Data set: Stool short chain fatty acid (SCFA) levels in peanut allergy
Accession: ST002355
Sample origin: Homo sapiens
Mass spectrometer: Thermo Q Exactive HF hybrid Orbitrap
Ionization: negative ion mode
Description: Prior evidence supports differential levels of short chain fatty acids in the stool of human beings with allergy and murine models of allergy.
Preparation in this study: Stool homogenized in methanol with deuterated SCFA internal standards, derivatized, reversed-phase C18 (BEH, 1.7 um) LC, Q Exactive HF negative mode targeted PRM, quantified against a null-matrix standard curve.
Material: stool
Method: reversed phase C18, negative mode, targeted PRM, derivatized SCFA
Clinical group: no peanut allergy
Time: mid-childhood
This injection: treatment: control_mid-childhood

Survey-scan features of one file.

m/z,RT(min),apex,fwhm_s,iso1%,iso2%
210.983,8.55,5.7e3,6,-,-
297.116,8.56,2.4e4,6,-,-
274.960,8.56,7.0e3,7,-,-
396.881,8.56,6.8e3,8,-,-
339.908,8.57,9.6e3,27,-,-
168.948,8.57,6.9e3,10,-,-
324.942,8.57,6.2e3,1,-,-
212.019,8.57,5.8e3,7,-,-
470.142,8.57,1.7e4,3,-,-
279.954,8.58,6.3e3,2,-,-
215.926,8.58,6.2e3,7,-,-
266.994,8.59,6.7e3,8,-,-
352.911,8.59,6.6e3,18,-,-
190.946,8.60,1.2e4,61,-,-
327.973,8.60,6.6e3,17,-,-
173.117,8.60,6.2e3,3,-,-
209.920,8.60,5.9e3,5,-,-
459.884,8.60,5.9e3,7,-,-
357.108,8.61,5.9e3,2,-,-
353.142,8.61,1.9e4,8,-,-
174.914,8.61,1.6e4,9,-,-
165.893,8.61,1.6e4,44,-,-
371.116,8.61,8.6e3,6,-,-
234.157,8.61,5.8e3,7,-,-
318.952,8.61,5.8e3,3,-,-
310.862,8.61,5.8e3,3,-,-
197.922,8.61,5.7e3,1,-,-
154.989,8.62,6.6e3,17,-,-
244.897,8.62,6.0e3,15,-,-
156.915,8.62,5.7e3,6,-,-
387.876,8.63,6.0e3,7,-,-
165.929,8.63,5.8e3,9,-,-
200.997,8.64,6.1e3,5,-,-
279.954,8.64,5.8e3,2,-,-
215.009,8.64,1.7e4,5,-,-
366.930,8.64,6.0e3,5,-,-
222.905,8.64,5.8e3,3,-,-
380.237,8.64,2.0e4,13,-,-
450.101,8.64,1.2e4,4,-,-
299.132,8.64,7.5e3,7,-,-
415.059,8.64,6.1e3,4,-,-
388.109,8.65,2.4e4,3,-,-
347.072,8.65,1.9e4,16,-,-
263.889,8.65,6.8e3,38,-,-
337.043,8.65,5.9e3,4,-,-
167.106,8.65,2.0e4,15,-,-
178.814,8.65,7.0e3,13,-,-
225.915,8.65,6.1e3,15,-,-
447.221,8.66,1.6e4,14,-,-
391.896,8.66,1.0e4,60,-,-
283.100,8.66,8.7e3,12,-,-
439.140,8.66,8.1e3,15,-,-
423.082,8.66,1.2e4,3,-,-
310.160,8.66,1.2e4,2,-,-
247.074,8.67,1.6e4,15,-,-
243.159,8.67,6.9e3,4,-,-
299.159,8.67,1.2e4,8,-,-
453.867,8.67,5.9e3,2,-,-
367.906,8.67,5.9e3,2,-,-
369.860,8.68,7.5e3,3,-,-
183.026,8.68,5.8e3,1,-,-
349.937,8.68,2.3e4,62,-,-
209.833,8.68,1.9e4,59,-,-
342.146,8.68,1.4e4,9,-,-
162.892,8.68,8.2e3,43,-,-
369.905,8.68,7.8e3,55,-,-
187.941,8.68,7.3e3,32,-,-
153.867,8.68,6.9e3,8,-,-
403.878,8.68,6.1e3,3,-,-
202.960,8.68,5.9e3,9,-,-
292.908,8.68,1.3e4,60,-,-
397.130,8.68,7.5e3,5,-,-
343.138,8.68,6.1e3,6,-,-
289.890,8.68,6.1e3,4,-,-
217.107,8.68,5.9e3,2,-,-
320.870,8.68,5.8e3,4,-,-
430.928,8.69,6.4e3,9,-,-
241.132,8.69,6.0e3,3,-,-
214.144,8.70,7.5e3,18,-,-
237.955,8.70,7.1e3,4,-,-
266.994,8.70,6.0e3,7,-,-
269.056,8.70,1.1e4,15,-,-
181.016,8.70,9.5e3,7,-,-
267.886,8.70,6.9e3,14,-,-
247.889,8.70,6.8e3,26,-,-
174.996,8.71,1.6e4,7,-,-
409.130,8.71,9.2e3,16,-,-
297.243,8.71,8.2e3,6,-,-
324.942,8.71,5.8e3,10,-,-
414.156,8.71,8.8e3,2,-,-
171.102,8.71,7.7e3,49,-,-
236.103,8.71,6.6e3,25,-,-
447.909,8.71,6.3e3,2,-,-
242.874,8.72,8.5e3,5,-,-
257.819,8.72,1.3e4,59,-,-
271.118,8.72,6.5e3,10,-,-
215.926,8.72,5.9e3,3,-,-
198.092,8.73,2.4e4,3,-,-
189.076,8.73,6.0e3,3,-,-
168.835,8.73,6.3e3,5,-,-
373.904,8.74,6.1e3,7,-,-
366.930,8.74,6.0e3,2,-,-
373.150,8.74,1.5e4,8,-,-
180.929,8.74,9.6e3,7,-,-
196.921,8.74,8.3e3,35,-,-
188.932,8.74,6.4e3,3,-,-
425.161,8.75,1.8e4,7,-,-
174.914,8.75,1.6e4,6,-,-
297.063,8.75,9.0e3,8,-,-
269.139,8.75,8.1e3,18,-,-
235.861,8.75,7.9e3,21,-,-
361.202,8.75,7.7e3,2,-,-
369.137,8.75,7.5e3,40,-,-
247.889,8.75,6.6e3,4,-,-
337.888,8.75,6.5e3,11,-,-
295.881,8.75,6.4e3,6,-,-
309.869,8.75,6.4e3,4,-,-
252.883,8.75,6.2e3,6,-,-
245.102,8.75,6.1e3,15,-,-
325.147,8.75,6.1e3,7,-,-
313.880,8.75,6.0e3,8,-,-
197.081,8.75,6.0e3,4,-,-
309.856,8.75,5.9e3,3,-,-
396.881,8.75,5.8e3,5,-,-
392.869,8.75,7.5e3,20,-,-
319.888,8.75,7.1e3,23,-,-
207.975,8.75,6.0e3,4,-,-
228.095,8.76,7.6e3,19,-,-
162.018,8.76,7.2e3,3,-,-
430.928,8.76,5.8e3,8,-,-
248.886,8.77,6.1e3,7,-,-
175.060,8.77,6.1e3,8,-,-
265.910,8.77,6.6e3,6,-,-
170.832,8.77,7.4e3,41,-,-
239.053,8.77,6.2e3,7,-,-
415.059,8.77,6.1e3,3,-,-
280.088,8.78,1.1e4,17,-,-
267.886,8.78,6.6e3,6,-,-
386.862,8.78,6.4e3,7,-,-
245.102,8.78,6.7e3,25,-,-
236.067,8.78,6.1e3,1,-,-
215.066,8.79,6.2e3,4,-,-
237.897,8.79,7.6e3,8,-,-
351.900,8.79,6.7e3,5,-,-
162.018,8.80,6.4e3,3,-,-
429.859,8.80,1.2e4,60,-,-
213.112,8.81,1.2e4,11,-,-
187.941,8.81,6.7e3,1,-,-
209.012,8.81,5.9e3,3,-,-
271.155,8.81,8.7e3,18,-,-
273.134,8.81,8.7e3,25,-,-
258.106,8.81,7.1e3,15,-,-
189.076,8.81,5.8e3,2,-,-
174.996,8.81,1.7e4,14,-,-
349.108,8.81,1.3e4,4,-,-
325.861,8.81,9.8e3,60,-,-
167.835,8.81,9.5e3,56,-,-
224.912,8.81,7.3e3,17,-,-
267.872,8.81,7.1e3,3,-,-
453.867,8.81,6.3e3,5,-,-
403.878,8.81,6.1e3,7,-,-
154.989,8.81,6.0e3,2,-,-
350.923,8.81,5.9e3,2,-,-
167.974,8.82,6.5e3,2,-,-
288.914,8.82,6.1e3,10,-,-
183.913,8.82,6.0e3,2,-,-
369.173,8.82,5.8e3,5,-,-
222.905,8.82,6.8e3,8,-,-
323.168,8.82,6.0e3,12,-,-
373.904,8.82,5.9e3,2,-,-
345.170,8.83,1.0e4,3,-,-
173.117,8.83,8.5e3,34,-,-
197.922,8.83,6.5e3,8,-,-
153.867,8.83,7.1e3,7,-,-
264.880,8.83,7.0e3,2,-,-
416.228,8.84,1.0e4,3,-,-
257.139,8.84,2.3e4,7,-,-
425.125,8.84,1.6e4,6,-,-
371.189,8.84,6.5e3,5,-,-
187.060,8.84,6.3e3,12,-,-
227.128,8.85,1.3e4,10,-,-
216.898,8.85,6.8e3,14,-,-
472.158,8.85,9.7e3,3,-,-
307.118,8.85,7.7e3,3,-,-
399.919,8.85,6.4e3,10,-,-
198.922,8.85,6.4e3,11,-,-
222.905,8.85,5.9e3,1,-,-
214.018,8.86,8.3e3,23,-,-
369.946,8.86,7.2e3,2,-,-
393.893,8.86,7.0e3,5,-,-
411.893,8.86,7.0e3,14,-,-
259.909,8.86,7.4e3,16,-,-
329.838,8.86,7.1e3,28,-,-
275.906,8.87,6.6e3,14,-,-
386.862,8.87,7.8e3,20,-,-
274.960,8.87,6.7e3,14,-,-
312.935,8.87,6.1e3,10,-,-
327.973,8.87,5.7e3,4,-,-
266.994,8.88,6.1e3,9,-,-
318.874,8.88,1.0e4,21,-,-
